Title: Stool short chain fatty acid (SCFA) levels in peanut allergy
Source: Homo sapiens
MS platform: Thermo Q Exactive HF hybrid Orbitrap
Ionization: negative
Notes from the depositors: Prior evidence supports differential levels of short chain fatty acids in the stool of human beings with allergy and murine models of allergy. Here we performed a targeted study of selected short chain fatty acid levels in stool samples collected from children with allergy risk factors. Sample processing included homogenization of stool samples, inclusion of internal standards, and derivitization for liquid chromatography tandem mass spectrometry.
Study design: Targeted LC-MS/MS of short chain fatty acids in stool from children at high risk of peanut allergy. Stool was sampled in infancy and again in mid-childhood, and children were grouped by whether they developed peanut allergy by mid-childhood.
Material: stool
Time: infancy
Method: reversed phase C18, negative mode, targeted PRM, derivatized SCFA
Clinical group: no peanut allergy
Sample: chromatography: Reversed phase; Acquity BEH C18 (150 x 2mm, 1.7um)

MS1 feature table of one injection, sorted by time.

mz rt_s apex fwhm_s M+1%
292.8705 314 7.5e3 55 -
163.0393 314 5.4e3 7 -
433.8371 314 6.3e3 5 -
284.9067 314 6.0e3 3 -
388.8744 314 4.9e3 5 -
179.0343 315 6.9e3 16 -
216.8890 315 5.7e3 7 -
171.9404 315 5.6e3 2 -
329.8388 315 4.8e3 3 -
267.9239 315 7.2e3 11 -
179.9805 315 7.0e3 14 -
168.9475 315 6.8e3 3 -
278.9376 315 6.7e3 5 -
405.8768 315 5.8e3 5 -
198.8848 315 5.1e3 3 -
176.9000 315 6.6e3 3 -
175.0605 315 6.0e3 5 -
273.0983 315 5.8e3 10 -
231.0873 315 5.8e3 6 -
171.8311 316 8.1e3 4 -
243.0874 316 6.5e3 6 -
173.0448 316 5.7e3 2 -
198.8943 316 5.3e3 4 -
227.0924 316 4.8e3 1 -
242.8746 316 5.6e3 2 -
160.9145 317 1.0e4 10 -
410.8129 317 6.6e3 4 -
168.9195 317 6.2e3 9 -
257.1032 317 5.5e3 5 -
193.9317 317 5.4e3 10 -
277.9066 317 5.3e3 5 -
320.8912 317 4.9e3 3 -
234.9342 317 5.1e3 3 -
360.1054 317 7.7e3 4 -
199.0971 317 6.6e3 6 -
159.8860 317 5.7e3 6 -
236.9363 317 5.7e3 12 -
168.9476 317 7.7e3 3 -
165.9596 317 5.1e3 3 -
272.8805 317 5.0e3 2 -
180.9295 318 1.1e4 7 -
236.9122 318 5.8e3 5 -
192.8899 318 6.2e3 7 -
215.0671 318 4.8e3 2 -
199.0021 318 5.6e3 2 -
168.9231 318 6.5e3 22 -
173.1176 318 5.2e3 5 -
364.8781 318 5.2e3 3 -
294.1099 319 1.2e4 3 -
207.8774 319 6.2e3 16 -
335.8967 319 6.2e3 5 -
186.8874 319 5.6e3 3 -
200.9190 319 6.8e3 30 -
259.9096 319 6.2e3 8 -
161.0448 319 6.0e3 5 -
172.9818 319 5.6e3 10 -
164.0345 319 5.2e3 2 -
166.9071 319 4.8e3 3 -
306.8590 319 4.7e3 2 -
242.8873 319 5.3e3 3 -
323.9094 319 1.1e4 73 -
160.9137 319 7.8e3 5 -
202.9179 319 5.9e3 17 -
355.8555 319 5.8e3 4 -
204.9562 319 5.2e3 2 -
320.8912 319 4.9e3 5 -
238.8708 319 4.8e3 3 -
384.8629 319 4.8e3 3 -
174.9142 320 1.6e4 5 -
235.8614 320 1.2e4 5 -
166.9605 320 6.6e3 12 -
227.0923 320 6.5e3 3 -
219.9309 320 6.1e3 9 -
180.8118 320 5.9e3 5 -
201.1128 320 4.8e3 2 -
162.9117 320 6.6e3 26 -
284.9162 320 6.6e3 14 -
242.8998 320 5.9e3 5 -
345.9020 320 5.2e3 6 -
391.8883 320 6.5e3 7 -
231.8536 320 5.8e3 3 -
306.9378 320 5.3e3 7 -
405.8769 320 5.0e3 1 -
172.8295 320 4.8e3 2 -
215.0922 321 1.2e4 54 -
172.9290 321 6.3e3 11 -
222.8989 321 5.4e3 2 -
255.9509 321 5.3e3 7 -
171.8312 321 7.4e3 4 -
286.9124 321 6.0e3 17 -
173.1176 321 5.7e3 1 -
462.8795 321 6.4e3 8 -
176.8999 321 5.6e3 2 -
198.8851 322 7.1e3 3 -
160.9143 322 8.2e3 5 -
202.9605 322 7.0e3 4 -
299.8414 322 5.3e3 3 -
165.9298 322 5.2e3 3 -
189.8884 322 5.2e3 3 -
390.8748 322 6.5e3 14 -
269.9063 322 6.0e3 7 -
229.9371 322 4.9e3 2 -
168.8355 322 6.3e3 10 -
207.9841 322 6.1e3 3 -
186.8874 322 5.5e3 3 -
355.8557 322 5.5e3 4 -
180.9294 323 9.5e3 9 -
171.9404 323 6.1e3 5 -
168.9471 323 7.6e3 5 -
200.1287 323 6.4e3 5 -
227.0535 323 6.1e3 10 -
319.8886 323 4.9e3 4 -
166.9259 324 1.2e4 35 -
273.0982 324 7.1e3 10 -
287.9162 324 5.8e3 7 -
244.9854 324 5.4e3 3 -
194.9882 324 5.4e3 4 -
225.0016 324 5.1e3 2 -
398.8870 324 6.1e3 5 -
172.8672 324 5.0e3 6 -
174.9145 324 1.5e4 3 -
265.0944 324 7.3e3 3 -
216.9091 324 6.2e3 9 -
192.8898 324 5.3e3 2 -
231.0873 325 6.5e3 13 -
171.8313 325 7.8e3 16 -
358.8612 325 5.3e3 3 -
433.8373 325 5.8e3 2 -
203.0921 325 4.9e3 3 -
377.8579 326 6.6e3 17 -
180.9229 326 1.2e4 4 -
200.1287 326 5.4e3 5 -
171.0193 326 8.9e3 6 -
191.9304 327 6.4e3 4 -
194.9882 327 5.1e3 5 -
166.9071 327 6.0e3 3 -
238.8707 327 5.3e3 10 -
237.9075 327 5.2e3 2 -
216.0129 327 8.5e3 7 -
267.9239 327 7.7e3 18 -
163.0393 327 5.4e3 11 -
181.9313 327 5.3e3 8 -
231.8711 327 4.8e3 2 -
220.9237 327 6.3e3 4 -
379.9223 327 5.7e3 2 -
242.8873 327 5.2e3 4 -
225.0016 328 6.9e3 2 -
312.8852 328 5.4e3 5 -
298.8876 328 7.7e3 45 -
239.8965 328 5.8e3 8 -
198.8851 328 5.7e3 4 -
207.0118 329 1.5e4 6 -
225.0617 329 6.9e3 19 -
384.8941 329 5.9e3 20 -
259.9096 329 5.4e3 6 -
236.9121 329 5.1e3 11 -
174.9140 329 1.5e4 9 -
321.9664 329 6.9e3 2 -
469.9135 329 5.0e3 6 -
235.8614 329 1.1e4 11 -
225.0645 329 8.7e3 2 -
168.9481 329 8.6e3 7 -
368.9905 329 7.2e3 3 -
322.0448 329 6.3e3 2 -
355.8938 329 5.9e3 4 -
199.0971 329 5.9e3 9 -
226.9004 329 5.2e3 10 -
322.9563 329 1.7e4 4 -
262.0415 329 9.4e3 2 -
236.9363 329 6.1e3 12 -
159.8860 329 6.0e3 8 -
202.9179 329 6.0e3 2 -
180.9228 330 1.1e4 3 -
360.0431 330 6.8e3 2 -
244.9854 330 6.6e3 12 -
388.8745 330 5.9e3 17 -
239.1288 330 6.6e3 18 -
171.9404 330 5.3e3 5 -
294.8852 330 8.4e3 11 -
227.0923 330 5.9e3 4 -
203.8440 330 5.0e3 3 -
180.9291 331 1.0e4 4 -
312.9355 331 5.2e3 4 -
284.9161 331 6.4e3 8 -
160.9145 331 9.0e3 6 -
180.8121 331 6.0e3 10 -
195.0633 331 5.7e3 2 -
168.8355 331 5.1e3 2 -
280.9272 332 8.0e3 8 -
319.9838 332 4.8e3 3 -
171.0193 332 8.1e3 2 -
180.8124 332 7.9e3 15 -
301.9346 332 7.0e3 13 -
269.0491 332 5.8e3 4 -
320.8911 332 5.7e3 16 -
178.0251 332 4.8e3 3 -
391.8884 332 4.7e3 6 -
181.0378 333 8.1e3 9 -
383.8518 333 7.1e3 13 -
242.8748 333 5.2e3 2 -
248.0289 333 1.7e4 8 -
218.0149 333 9.7e3 10 -
277.9401 333 7.8e3 7 -
225.0016 333 6.7e3 5 -
250.9157 333 6.6e3 19 -
236.7588 333 5.9e3 15 -
278.9376 333 5.6e3 3 -
198.8849 333 5.3e3 6 -
200.1287 333 5.2e3 1 -
195.9675 333 4.9e3 2 -
384.8940 333 5.5e3 4 -
192.8898 333 5.6e3 7 -
172.8672 333 4.9e3 6 -
225.0617 334 6.3e3 8 -
345.9020 334 5.8e3 9 -
312.8852 334 5.6e3 7 -
168.9194 334 5.6e3 3 -
166.9071 334 5.2e3 3 -
165.9596 334 4.7e3 3 -
288.9149 334 4.9e3 7 -
360.8581 334 4.8e3 2 -
180.9299 334 9.4e3 3 -
207.9842 334 6.4e3 12 -
246.9234 334 6.0e3 23 -
168.9480 334 7.9e3 3 -
191.9308 334 7.7e3 6 -
171.9404 334 6.1e3 10 -
226.1104 335 6.1e3 5 -
168.9231 335 6.1e3 5 -
235.8611 335 1.0e4 5 -
190.0140 335 9.5e3 2 -
189.0763 335 6.9e3 48 -
172.9290 335 6.0e3 4 -
163.0392 335 5.1e3 3 -
186.1130 335 5.5e3 8 -
200.1288 336 5.0e3 4 -
297.1532 336 4.8e3 2 -
373.9055 336 5.3e3 4 -
462.8795 336 6.0e3 15 -
194.9882 336 5.2e3 6 -
244.8975 336 7.1e3 25 -
256.9207 336 5.8e3 6 -
299.8509 336 5.6e3 5 -
207.8774 336 5.2e3 3 -
367.9068 336 4.9e3 3 -
314.9242 336 4.8e3 4 -
234.9341 337 5.4e3 2 -
296.9490 337 4.8e3 3 -
271.0648 337 1.2e4 27 -
187.0606 337 6.6e3 24 -
236.9122 337 6.0e3 5 -
405.8770 337 5.5e3 3 -
208.9165 337 5.0e3 3 -
168.9476 337 8.4e3 1 -
243.9560 337 8.0e3 65 -
189.8884 337 5.4e3 4 -
190.0141 338 8.6e3 4 -
171.0193 338 7.6e3 8 -
242.8746 338 6.4e3 2 -
239.1288 338 6.2e3 6 -
216.0129 338 5.9e3 1 -
288.9007 338 6.1e3 12 -
355.8556 338 5.3e3 5 -
226.9002 338 6.2e3 3 -
229.9371 338 5.1e3 9 -
160.9140 338 8.9e3 8 -
312.9356 338 6.0e3 2 -
253.1756 338 5.7e3 1 -
358.8612 338 5.6e3 6 -
345.9021 338 4.8e3 3 -
180.9298 339 9.1e3 6 -
157.0862 339 8.2e3 33 -
159.8860 339 4.8e3 6 -
185.9155 339 4.7e3 2 -
191.9301 339 6.4e3 5 -
268.9209 339 6.3e3 8 -
355.8938 339 5.4e3 6 -
235.8617 339 9.2e3 3 -
271.1190 339 5.6e3 2 -
161.0448 339 5.6e3 3 -
341.9059 340 5.4e3 4 -
179.0343 340 7.5e3 18 -
383.8518 340 7.3e3 4 -
231.0873 340 6.3e3 5 -
297.1532 340 5.6e3 5 -
208.9829 340 5.4e3 3 -
219.8624 340 5.0e3 3 -
168.9477 340 7.6e3 2 -
180.9229 340 1.1e4 18 -
180.8126 340 6.9e3 4 -
379.9222 340 6.9e3 3 -
174.9965 341 1.5e4 11 -
211.0972 341 1.1e4 22 -
172.8672 341 6.2e3 3 -
217.1078 342 1.1e4 24 -
195.8105 342 6.0e3 3 -
180.9119 342 9.8e3 45 -
314.9242 342 6.7e3 2 -
239.8965 342 6.4e3 4 -
243.0113 342 4.9e3 3 -
250.9647 342 1.1e4 79 -
296.8904 342 1.1e4 87 -
210.9367 342 8.4e3 58 -
279.0001 342 6.8e3 2 -
225.0016 342 5.6e3 3 -
385.9391 342 5.0e3 3 -
227.9666 343 1.3e4 47 -
254.9057 343 8.2e3 31 -
250.9157 343 8.1e3 7 -
317.8924 343 7.8e3 32 -
169.0499 343 1.2e4 5 -
175.0605 343 7.9e3 2 -
257.1031 343 7.7e3 18 -
336.1033 343 9.8e3 4 -
186.9117 343 8.7e3 3 -
438.8742 343 7.5e3 7 -
180.8127 343 1.2e4 3 -
187.0137 343 1.0e4 3 -
161.8933 343 9.6e3 2 -
168.9474 343 9.6e3 4 -
245.1030 343 8.9e3 30 -
368.9196 343 8.7e3 4 -
239.0536 343 8.6e3 8 -
325.9066 343 8.5e3 43 -
162.9116 343 6.5e3 2 -
210.9496 344 1.4e4 3 -
163.8966 344 7.4e3 2 -
432.1397 344 1.3e4 4 -
178.0583 344 6.5e3 2 -
176.9514 344 1.9e4 6 -
273.0923 344 1.5e4 6 -
342.9478 344 1.3e4 8 -
172.9290 344 1.1e4 5 -
181.0159 344 1.1e4 13 -
227.0535 344 9.5e3 9 -
340.0033 344 8.4e3 4 -
450.0718 344 1.4e4 6 -
262.0759 344 1.3e4 7 -
236.0467 344 1.0e4 4 -
393.9702 344 9.6e3 3 -
333.9669 344 9.3e3 3 -
298.9699 344 9.0e3 3 -
315.0120 344 7.5e3 2 -
160.9144 345 1.8e4 4 -
429.1208 345 1.5e4 3 -
384.8849 345 1.4e4 4 -
407.9911 345 1.2e4 3 -
291.8748 345 1.2e4 3 -
296.9678 345 1.1e4 3 -
179.9804 345 1.1e4 3 -
288.9726 345 1.0e4 2 -
379.9223 345 9.4e3 2 -
371.9833 345 1.2e4 3 -
159.9810 345 9.9e3 71 -
410.9896 345 1.9e4 5 -
246.9363 345 1.9e4 155 -
291.9560 345 1.7e4 5 -
313.1237 345 1.5e4 6 -
298.9437 345 1.5e4 13 -
401.9259 345 1.4e4 12 -
235.8614 345 1.3e4 9 -
259.0655 345 1.2e4 5 -
305.0036 345 9.7e3 5 -
366.9892 345 9.0e3 4 -
218.9701 346 1.9e4 2 -
174.9137 346 1.7e4 5 -
285.0923 346 1.7e4 6 -
372.9964 346 1.5e4 7 -
322.9045 346 1.4e4 7 -
431.1277 346 1.4e4 3 -
199.9203 346 1.2e4 4 -
297.0009 346 1.0e4 5 -
180.9292 346 9.8e3 7 -
303.9956 346 2.0e4 5 -
272.8990 346 1.6e4 9 -
153.0630 346 1.5e4 6 -
187.9338 346 1.5e4 12 -
150.0187 346 1.4e4 6 -
424.8189 346 9.4e3 4 -
179.0646 346 9.3e3 3 -
399.9575 346 1.8e4 6 -
228.9633 346 1.8e4 7 -
175.9680 346 1.6e4 24 -
300.9968 346 1.4e4 6 -
292.0249 346 1.4e4 5 -
402.8991 346 1.4e4 13 -
261.0689 346 1.2e4 6 -
197.8117 346 1.2e4 6 -
222.9059 346 1.2e4 6 -
400.9097 346 1.1e4 12 -
216.8984 346 1.0e4 12 -
362.9030 346 1.0e4 9 -
390.9020 346 9.4e3 3 -
288.9008 346 9.2e3 8 -
225.0073 346 9.0e3 2 -
185.9156 346 8.9e3 7 -
160.8411 346 8.1e3 3 -
362.9413 346 1.9e4 3 -
209.9351 346 1.5e4 6 -
196.3431 346 1.4e4 5 -
